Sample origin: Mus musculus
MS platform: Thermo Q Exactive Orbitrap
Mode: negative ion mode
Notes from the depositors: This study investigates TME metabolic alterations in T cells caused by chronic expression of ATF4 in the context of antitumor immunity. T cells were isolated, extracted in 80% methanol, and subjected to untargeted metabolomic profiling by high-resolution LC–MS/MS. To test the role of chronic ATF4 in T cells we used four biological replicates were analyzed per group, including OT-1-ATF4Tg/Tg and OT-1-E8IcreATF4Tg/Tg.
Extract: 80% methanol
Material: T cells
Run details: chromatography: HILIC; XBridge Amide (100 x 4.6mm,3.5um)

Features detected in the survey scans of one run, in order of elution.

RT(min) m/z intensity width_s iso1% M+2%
17.94 170.0459 2.1e4 111 - -
17.97 156.9974 4.3e4 9 - -
17.97 150.0311 2.7e4 54 - -
17.97 129.0604 2.5e4 16 - -
18.00 88.9366 1.6e5 33 - -
18.00 89.0154 7.0e4 12 - -
18.00 69.0094 1.9e4 89 - -
18.03 89.0341 7.5e4 19 - -
18.03 132.0940 3.9e4 110 - -
18.03 99.0450 2.5e4 146 - -
18.03 123.0087 1.9e4 61 - -
18.05 130.0473 6.1e4 14 - -
18.05 228.0641 1.9e4 115 - -
18.05 175.0724 1.7e4 70 - -
18.08 416.0222 9.0e4 458 - -
18.08 187.1087 6.1e4 374 - -
18.08 89.0362 2.6e4 17 - -
18.08 170.0822 2.4e4 31 - -
18.08 206.0822 2.3e4 51 - -
18.11 242.0797 3.8e5 89 9 -
18.11 130.0511 2.9e5 17 - -
18.11 116.0677 5.6e4 47 - -
18.11 89.0312 4.8e4 16 - -
18.11 190.0508 2.0e4 141 - -
18.11 505.9877 1.7e4 9 - -
18.14 187.0976 6.7e4 476 - -
18.14 156.9975 3.6e4 10 - -
18.14 167.0350 3.2e4 303 - -
18.14 130.0757 2.5e4 24 - -
18.20 92.9748 6.1e4 470 - -
18.20 260.1119 1.8e4 23 - -
18.23 130.0823 1.4e5 30 - -
18.23 130.0831 1.3e5 12 - -
18.26 78.0351 3.1e4 272 - -
18.26 135.0662 1.7e4 155 - -
18.32 156.9977 4.2e4 10 - -
18.32 130.1052 2.6e4 24 - -
18.32 129.0606 2.6e4 23 - -
18.32 128.0402 2.4e4 100 - -
18.34 120.0383 2.1e5 16 - -
